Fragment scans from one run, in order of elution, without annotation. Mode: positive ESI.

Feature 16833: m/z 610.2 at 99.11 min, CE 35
221.1 6
222.1 3
250.9 1
252.0 2
265.1 1
266.3 2
267.0 21
268.0 16
281.1 9
282.0 10
285.0 4
285.9 1
340.1 1
355.1 86
356.0 100
370.9 4
371.9 4
415.1 2
416.1 4
488.9 1
490.0 2
550.5 3
577.7 3
580.4 2
592.4 2
593.3 3
594.0 1

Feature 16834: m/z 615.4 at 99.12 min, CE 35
219.1 3
247.0 3
261.0 4
285.3 4
299.2 4
307.4 3
308.3 6
309.5 10
311.3 7
326.3 3
335.2 8
342.4 3
358.3 4
359.1 8
390.4 3
399.3 4
412.3 4
429.4 6
430.4 15
439.0 3
446.4 4
448.4 3
480.3 4
492.3 4
514.3 4
558.4 14
598.3 100
599.4 5

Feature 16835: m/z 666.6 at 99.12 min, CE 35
307.1 41
333.4 23
345.2 35
371.1 16
375.3 19
401.4 16
412.9 29
461.5 26
478.2 29
499.3 21
501.3 51
534.5 20
541.4 52
554.3 68
581.7 22
592.2 21
595.4 57
599.3 100
603.7 19
617.3 65
623.2 21
625.8 16
630.3 32
631.2 31
634.1 18
635.4 20
648.6 67
649.4 40

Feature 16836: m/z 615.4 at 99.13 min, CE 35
195.1 3
221.2 6
236.3 4
238.2 4
273.1 3
287.0 5
307.1 3
308.6 8
309.4 9
335.3 16
336.2 5
355.4 5
365.4 3
378.2 5
391.1 3
408.5 5
431.3 6
492.6 4
493.5 3
499.4 3
511.3 4
525.4 5
559.3 11
581.5 7
589.1 3
598.7 14
599.4 100
601.5 3

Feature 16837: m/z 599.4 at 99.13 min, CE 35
209.2 5
221.1 7
222.1 5
259.9 5
262.1 5
287.1 7
300.4 10
361.2 5
364.5 5
365.4 6
375.1 6
378.4 9
379.2 5
415.3 9
417.2 7
418.4 6
432.2 8
442.3 5
460.3 9
479.2 19
481.5 6
524.4 6
542.5 20
558.4 11
564.4 10
581.9 32
582.7 100
583.3 80

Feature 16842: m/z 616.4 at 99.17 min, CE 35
220.9 5
233.2 4
259.4 3
261.2 7
273.2 3
276.2 3
300.3 3
309.4 5
312.1 3
334.9 4
337.4 4
351.5 3
358.3 4
360.0 3
363.3 4
390.3 4
429.3 9
430.4 17
448.4 4
524.3 3
540.3 3
556.7 6
557.7 8
558.6 5
580.4 7
597.7 12
598.4 100
599.2 4

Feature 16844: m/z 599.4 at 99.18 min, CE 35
210.1 8
213.0 5
221.0 7
223.1 6
261.9 7
273.2 5
300.6 10
309.2 8
312.3 5
317.0 6
364.3 6
377.3 11
378.2 19
380.3 6
396.3 5
415.3 6
418.3 10
431.4 7
432.4 17
460.3 8
479.1 21
500.2 5
508.3 5
539.3 10
542.4 13
564.5 13
582.3 73
583.2 100

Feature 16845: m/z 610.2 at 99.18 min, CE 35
221.1 6
222.2 3
223.2 3
250.2 1
251.1 3
267.0 18
268.0 10
269.0 16
280.9 10
282.1 3
283.2 6
284.8 2
287.0 2
305.4 1
339.1 1
355.1 73
356.1 45
357.0 100
371.0 3
372.2 3
372.9 4
415.0 2
417.0 2
491.1 2
579.0 4
580.2 1
593.4 2
594.5 3

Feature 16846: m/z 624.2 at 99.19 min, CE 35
251.0 9
267.0 12
327.2 11
353.3 10
355.1 74
371.0 18
377.4 8
379.4 8
421.5 8
454.1 8
463.3 8
488.5 8
517.3 8
547.3 15
549.4 15
562.1 9
563.2 43
564.3 47
565.4 11
567.2 11
574.3 20
591.1 24
592.2 34
596.5 13
605.4 100
606.4 47
607.3 12
624.5 8

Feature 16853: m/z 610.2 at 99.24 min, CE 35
221.1 4
222.0 2
223.0 4
251.0 2
253.0 2
267.1 20
268.1 11
269.0 16
281.0 8
282.1 7
283.1 6
284.9 2
287.0 2
300.7 1
305.4 1
355.0 64
356.0 44
357.0 100
371.0 2
372.0 2
373.0 4
417.0 3
491.0 2
551.5 1
578.8 5
580.6 2
593.4 2
594.6 4

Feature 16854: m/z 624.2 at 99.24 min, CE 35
267.1 29
328.2 11
355.0 100
370.8 15
372.8 10
420.0 14
489.1 11
513.6 12
521.1 12
531.5 10
547.3 16
549.6 53
551.5 27
563.3 86
564.2 52
565.3 13
566.1 10
567.2 11
573.7 12
577.3 20
578.5 13
582.4 10
588.7 10
591.3 42
592.2 41
596.1 14
605.5 92
606.3 45

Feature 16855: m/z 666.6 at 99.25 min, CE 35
251.2 11
269.0 14
312.3 22
341.2 12
345.1 42
361.1 16
389.5 19
402.3 13
403.0 12
429.0 14
477.4 11
486.2 13
502.9 22
542.4 17
560.7 14
569.3 13
575.6 11
579.3 16
582.6 20
600.3 40
609.4 16
611.6 15
621.3 18
626.0 31
633.5 18
639.6 22
649.5 100
650.4 19

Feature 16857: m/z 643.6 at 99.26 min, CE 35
223.0 4
255.2 7
293.3 6
308.4 6
335.4 100
336.4 60
337.4 19
355.1 4
356.1 6
372.1 6
395.0 8
407.8 9
489.2 9
498.7 5
504.3 11
505.5 5
539.4 5
565.0 16
569.3 13
590.2 6
593.4 4
594.3 5
597.4 7
607.6 5
610.0 7
611.1 10
625.3 73
626.0 7

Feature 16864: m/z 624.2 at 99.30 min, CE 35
265.2 15
267.1 21
311.1 14
355.2 97
369.4 18
502.2 15
524.1 21
525.0 17
536.5 14
546.5 18
547.3 46
549.4 41
563.4 69
564.4 47
565.4 39
567.5 15
573.9 25
574.9 35
575.6 25
579.7 28
580.5 16
582.5 16
587.3 20
591.2 25
592.2 53
596.3 19
605.3 79
606.3 100

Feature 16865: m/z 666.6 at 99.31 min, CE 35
267.0 12
329.1 9
345.1 41
346.2 10
357.0 9
400.9 12
429.0 22
435.6 15
437.8 11
441.5 14
491.4 22
502.4 19
510.0 11
533.2 11
542.3 13
545.7 18
551.5 14
563.2 13
574.6 10
580.8 14
583.6 10
586.6 9
593.1 11
618.3 9
621.3 16
623.3 9
635.2 12
649.5 100

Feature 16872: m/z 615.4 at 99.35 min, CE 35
221.1 4
247.1 3
261.2 5
285.2 3
287.3 3
299.3 4
307.3 4
311.3 3
323.2 3
351.3 3
358.0 3
359.1 3
363.2 3
375.3 3
377.4 3
389.3 3
429.4 17
445.3 3
447.3 4
497.5 4
513.4 3
521.4 3
523.4 3
539.4 4
557.3 13
579.3 5
597.3 100
598.2 2

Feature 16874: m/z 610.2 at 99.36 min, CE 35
221.0 5
251.0 2
267.0 18
281.1 9
284.9 2
355.0 100
371.0 4
415.0 2
489.0 1
549.3 3
550.3 1
576.8 2
579.5 2
591.3 2
592.3 2
593.0 1

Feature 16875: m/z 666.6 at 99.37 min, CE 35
205.1 20
210.9 17
308.4 24
311.2 19
345.2 19
353.5 26
355.6 20
371.4 29
382.5 27
389.4 19
417.5 18
429.2 33
442.0 28
491.3 27
510.5 22
542.3 26
574.5 26
575.3 38
582.3 21
593.0 20
607.4 20
611.1 21
618.3 21
621.4 36
625.6 28
631.4 28
635.3 17
649.4 100

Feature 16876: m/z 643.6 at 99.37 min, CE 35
221.8 5
303.2 4
307.4 3
308.3 6
314.4 4
334.9 17
335.5 100
336.4 41
337.4 4
351.2 8
371.9 3
373.7 4
382.6 3
405.3 3
429.0 4
455.1 7
484.5 4
551.6 3
555.6 5
571.3 4
576.4 7
583.3 9
585.8 4
597.3 6
599.4 7
607.6 6
625.3 39
626.7 11

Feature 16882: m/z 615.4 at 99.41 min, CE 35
221.2 3
223.2 3
233.1 3
247.2 6
261.1 6
273.2 3
285.2 3
287.3 3
299.2 4
307.4 6
311.3 4
337.1 3
353.3 3
357.0 3
358.1 3
359.1 3
363.3 4
377.3 4
389.4 5
429.3 14
447.3 4
497.4 3
523.2 4
539.3 3
557.4 16
579.0 4
597.3 100
598.4 3

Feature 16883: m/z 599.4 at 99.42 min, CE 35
209.1 7
221.1 7
223.2 6
233.1 6
235.1 8
247.2 6
249.2 8
275.2 8
299.2 11
355.3 7
363.4 6
365.2 11
373.2 6
377.3 23
383.4 10
391.3 8
413.4 6
417.4 10
431.3 13
459.3 9
481.4 5
499.3 8
507.4 10
523.3 7
541.5 16
557.3 7
563.4 19
581.4 100

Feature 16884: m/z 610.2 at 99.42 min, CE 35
221.1 5
251.0 2
265.1 1
267.0 20
269.0 1
281.1 10
285.0 4
355.1 100
370.9 4
415.1 2
488.9 2
549.3 2
550.4 1
577.0 3
579.3 1
591.3 1
592.4 1

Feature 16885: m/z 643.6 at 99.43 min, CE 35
225.1 8
237.0 5
268.2 9
283.2 8
308.3 14
335.4 100
336.4 61
337.5 13
355.2 6
370.8 8
371.9 6
422.1 11
451.4 6
503.1 7
521.1 6
522.2 5
565.4 6
566.3 5
583.2 10
589.7 8
594.2 5
597.4 15
599.3 11
604.7 11
607.3 16
611.4 13
615.5 6
625.4 71

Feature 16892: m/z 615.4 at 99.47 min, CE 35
180.9 3
221.1 5
223.2 3
233.2 3
247.2 5
261.1 7
285.2 5
287.2 3
299.3 4
307.4 4
311.2 3
323.2 3
337.3 3
357.1 3
358.0 4
363.3 4
375.1 3
377.2 6
389.4 5
429.3 19
445.4 3
447.2 3
509.2 3
539.5 3
557.4 12
579.3 7
597.3 100
598.4 3

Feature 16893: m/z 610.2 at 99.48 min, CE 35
221.0 5
251.0 2
267.0 21
281.1 9
284.9 2
355.0 100
370.9 6
415.0 2
488.9 1
549.3 2
576.9 3
579.3 2
591.4 1
592.6 2

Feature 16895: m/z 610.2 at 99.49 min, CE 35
221.1 7
222.1 5
249.0 1
250.9 3
252.0 1
265.2 1
267.0 22
268.0 19
281.0 11
282.0 7
284.9 2
286.0 1
355.0 74
356.0 100
370.9 3
371.9 6
415.0 2
416.0 3
489.6 2
490.2 1
550.3 3
576.8 1
577.8 4
592.5 2
593.4 6

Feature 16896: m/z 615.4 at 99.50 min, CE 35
211.2 3
233.1 2
298.5 3
299.2 3
309.5 11
327.0 3
335.4 8
355.1 3
360.0 3
361.3 3
364.1 4
366.3 4
391.1 3
429.4 3
431.4 3
464.4 3
507.5 3
525.4 3
543.5 2
557.2 3
558.5 2
559.5 4
566.4 3
581.1 5
587.4 3
599.2 100
599.9 4
608.2 5

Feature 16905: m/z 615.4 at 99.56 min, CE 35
206.8 6
261.2 5
273.1 7
277.2 5
287.3 4
308.2 5
309.4 7
312.2 4
359.1 4
360.6 4
361.2 5
365.3 5
377.3 6
389.2 4
392.1 4
429.4 11
430.3 24
448.2 4
498.3 6
506.1 6
510.2 5
524.2 8
557.8 4
558.5 7
580.4 10
597.8 26
598.5 100
599.4 4

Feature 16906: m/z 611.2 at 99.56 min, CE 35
221.1 6
222.1 5
250.3 1
250.9 3
251.9 1
264.9 1
267.0 22
268.1 14
281.0 9
282.1 7
284.9 2
286.0 2
355.0 82
356.0 100
371.1 4
372.0 6
415.1 1
416.0 2
490.2 2
550.3 4
577.9 4
580.3 1
592.3 3
593.3 5

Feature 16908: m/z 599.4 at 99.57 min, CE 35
209.0 5
210.3 5
221.0 7
234.1 7
253.1 5
262.1 6
286.0 8
299.2 5
300.2 7
366.3 5
374.2 7
377.3 7
378.2 12
386.5 7
391.4 8
414.2 8
418.1 7
432.2 19
479.1 15
498.3 7
500.5 5
524.4 8
539.3 5
542.3 13
551.1 7
564.5 13
582.4 100
583.3 24

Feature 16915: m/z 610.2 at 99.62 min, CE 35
221.0 6
222.0 3
251.0 2
251.9 1
266.9 20
268.0 12
281.0 9
282.0 8
284.9 2
285.9 2
355.0 75
356.0 100
370.9 4
372.0 4
415.1 2
416.1 2
490.0 2
519.5 1
550.4 3
551.4 1
565.3 1
578.0 3
580.4 1
592.6 2
593.4 7

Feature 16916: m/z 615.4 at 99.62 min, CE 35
195.1 3
233.1 3
261.1 4
269.1 5
297.2 3
307.5 4
308.4 4
309.5 7
312.2 4
335.4 4
338.1 7
354.0 4
355.1 4
357.4 3
358.2 3
359.1 4
390.2 4
416.4 3
429.4 3
430.3 8
524.6 3
540.3 5
557.3 4
558.4 18
580.6 8
597.7 9
598.3 100
599.3 4

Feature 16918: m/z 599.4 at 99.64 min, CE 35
209.1 6
221.0 7
249.1 6
273.1 6
288.4 6
299.3 9
361.3 6
365.9 8
377.2 6
378.4 9
391.3 7
402.3 6
414.3 8
415.3 9
420.3 6
431.5 7
432.3 13
480.4 6
490.4 6
508.5 10
524.5 13
542.4 14
557.3 8
558.5 7
563.9 10
564.7 8
582.4 100
583.1 14

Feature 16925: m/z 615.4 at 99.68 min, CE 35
221.0 4
233.2 3
235.2 3
237.1 3
262.1 3
299.0 3
305.4 3
307.3 3
308.5 4
309.4 3
327.1 3
335.3 4
359.1 6
360.2 2
364.3 3
378.3 3
381.3 3
393.1 3
429.6 5
430.3 6
464.3 3
557.0 4
558.4 5
580.3 2
583.2 3
588.4 3
598.2 100
599.3 3

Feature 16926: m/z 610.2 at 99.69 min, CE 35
221.0 6
222.1 2
223.1 3
251.1 3
267.0 18
268.0 12
269.1 16
281.0 10
282.1 6
283.0 7
286.9 3
305.4 2
355.0 66
356.1 58
357.0 100
371.0 2
371.9 3
372.9 5
416.0 2
417.0 2
491.0 2
519.3 2
520.3 1
537.5 2
551.3 2
579.0 3
593.4 8
594.4 5

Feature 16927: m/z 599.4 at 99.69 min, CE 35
195.1 8
209.3 11
221.1 10
223.2 9
233.2 8
234.2 9
262.0 10
300.5 8
314.2 10
353.9 8
365.4 7
377.3 8
378.2 23
392.2 8
404.6 7
418.3 8
431.6 9
432.5 9
507.4 9
508.4 7
533.3 7
542.4 36
551.3 7
557.5 6
564.3 16
581.8 21
582.5 100
583.3 15

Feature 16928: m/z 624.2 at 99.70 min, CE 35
266.9 21
279.2 7
281.1 16
351.4 7
355.0 100
370.5 7
371.3 13
377.2 7
421.4 7
547.0 32
548.3 8
549.4 13
550.3 6
551.4 10
563.2 18
564.3 30
565.5 9
566.7 12
574.2 8
576.6 5
591.2 24
592.2 18
593.3 19
595.6 5
596.3 7
598.3 6
605.3 67
606.3 30

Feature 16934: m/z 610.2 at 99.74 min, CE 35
221.0 7
222.0 3
223.1 3
250.9 2
266.9 22
268.0 10
269.0 14
281.1 12
282.1 5
283.1 8
284.9 2
287.0 3
305.3 2
355.0 68
356.0 55
357.0 100
371.0 4
372.1 2
372.9 4
415.1 2
417.2 2
491.1 3
519.6 3
551.3 5
577.8 2
579.0 7
593.4 12
594.5 5

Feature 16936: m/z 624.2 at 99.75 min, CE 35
253.3 7
267.0 15
270.7 6
281.1 10
341.5 8
355.0 100
370.9 17
491.0 9
525.4 7
535.1 6
545.8 7
553.3 9
562.5 10
563.2 33
564.4 19
565.3 8
574.4 8
575.4 6
577.2 8
583.2 6
587.7 10
591.5 12
592.2 28
594.5 6
596.2 12
605.4 62
606.4 52
608.3 12

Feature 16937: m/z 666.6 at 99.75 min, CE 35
343.8 6
344.9 7
355.1 12
357.2 14
359.2 6
397.2 6
417.2 11
435.7 7
443.1 7
445.4 6
474.8 13
542.4 7
569.1 9
582.4 28
593.2 9
595.4 7
599.8 7
607.4 18
612.6 7
616.2 8
618.5 8
621.1 13
623.4 23
625.7 16
631.2 8
635.3 20
649.4 100
650.4 15

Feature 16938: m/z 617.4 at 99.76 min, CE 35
181.0 1
208.0 1
212.2 2
223.4 2
247.1 2
248.0 1
275.1 1
297.1 2
299.3 1
304.1 2
307.5 2
310.7 1
335.4 9
336.5 2
357.2 2
361.3 3
378.4 1
391.2 11
417.5 2
431.3 3
434.3 1
490.5 1
521.4 1
525.4 2
573.4 3
581.2 3
599.1 100
600.3 4

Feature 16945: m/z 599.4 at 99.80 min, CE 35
209.1 13
221.1 7
223.0 7
233.2 8
235.0 5
291.3 6
329.3 6
339.3 5
341.3 7
351.2 5
355.2 6
365.4 11
375.1 6
377.4 14
383.2 10
389.3 6
391.3 10
413.5 6
417.3 11
431.3 17
459.3 8
499.2 6
505.4 5
507.4 9
523.4 7
541.4 15
563.3 19
581.4 100

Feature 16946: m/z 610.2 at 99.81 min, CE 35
221.1 6
222.1 3
223.0 2
251.0 2
267.0 20
268.0 8
269.0 15
281.1 10
282.0 7
283.1 9
284.9 3
286.8 2
355.0 79
356.0 55
357.0 100
370.9 3
372.0 2
373.0 4
417.0 2
490.9 3
519.5 3
537.4 2
538.4 2
551.3 3
577.7 2
578.8 5
593.4 11
594.4 5

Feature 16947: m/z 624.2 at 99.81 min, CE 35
265.1 9
266.0 11
267.1 15
269.1 11
281.1 13
297.2 10
355.1 100
433.0 13
458.2 7
465.9 8
469.4 11
514.4 9
519.5 9
546.2 15
548.3 10
549.2 10
560.7 7
561.7 13
563.4 63
564.3 31
565.3 15
567.2 7
587.6 7
591.4 27
592.3 28
595.2 9
605.4 81
606.5 58

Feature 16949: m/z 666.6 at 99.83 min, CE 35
225.4 13
288.2 11
341.2 22
345.1 26
348.4 9
355.1 11
357.0 17
371.2 10
409.1 10
463.0 10
469.6 19
490.3 15
498.2 9
502.5 11
579.1 11
582.4 9
596.7 19
600.5 32
603.9 9
607.2 12
618.4 18
621.3 31
625.3 11
626.8 17
631.2 15
649.4 100
650.3 13
658.4 15

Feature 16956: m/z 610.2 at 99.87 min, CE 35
221.1 5
251.1 1
267.1 19
281.1 9
284.9 2
355.0 100
371.0 5
415.1 2
489.0 2
549.3 9
550.3 3
576.9 3
579.4 1
591.3 5
592.4 2

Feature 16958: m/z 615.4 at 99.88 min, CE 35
221.1 7
247.2 3
261.3 4
283.2 3
285.2 3
307.3 15
309.2 3
333.4 3
351.1 4
355.1 3
356.2 4
357.1 8
358.1 7
359.1 6
360.1 7
363.3 3
371.3 3
377.5 3
389.3 3
429.3 16
445.4 3
447.3 5
513.5 3
523.1 3
557.4 10
571.3 4
579.2 7
597.3 100

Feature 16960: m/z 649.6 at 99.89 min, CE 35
245.1 6
261.2 2
263.4 4
267.0 4
291.4 2
311.3 5
319.2 4
323.3 8
327.2 2
351.2 13
369.3 40
399.3 2
433.2 2
441.5 2
443.0 3
537.4 4
549.6 3
575.6 100
587.0 3
589.3 3
593.1 30
596.5 2
603.7 3
606.7 2
613.4 4
621.4 2
631.4 19
632.5 6

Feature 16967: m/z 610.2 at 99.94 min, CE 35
221.1 6
251.0 1
267.0 21
281.1 8
285.0 2
355.0 100
371.0 5
415.0 2
549.2 10
550.3 3
577.1 3
579.4 1
591.4 5
592.4 3

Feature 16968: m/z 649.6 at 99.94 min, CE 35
245.3 7
263.2 3
291.4 4
301.4 1
311.1 7
319.4 2
323.3 7
341.3 2
351.2 14
366.7 1
369.3 37
393.4 2
397.3 3
409.4 2
421.7 2
423.4 2
473.2 2
560.6 2
561.4 3
573.3 2
575.5 100
579.4 3
587.4 2
591.1 2
592.6 6
593.2 24
613.6 5
631.3 18

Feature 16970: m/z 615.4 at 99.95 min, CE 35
223.0 7
233.2 4
261.1 4
285.1 4
287.3 4
289.2 4
299.3 6
307.4 8
311.2 4
313.2 4
349.3 4
355.2 7
356.0 3
357.0 7
358.0 18
359.0 5
360.1 5
371.1 4
377.4 4
389.2 5
429.4 13
447.2 6
497.5 4
523.4 4
557.3 14
579.4 11
597.3 100
598.4 7

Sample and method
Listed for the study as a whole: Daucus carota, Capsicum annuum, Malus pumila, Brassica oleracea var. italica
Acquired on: LTQ-FT (Thermo Fisher Scientific)
This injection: isolate: KDRI2022_SE62_KP013; tissue: shoot; organism: Spinacia oleracea
Study: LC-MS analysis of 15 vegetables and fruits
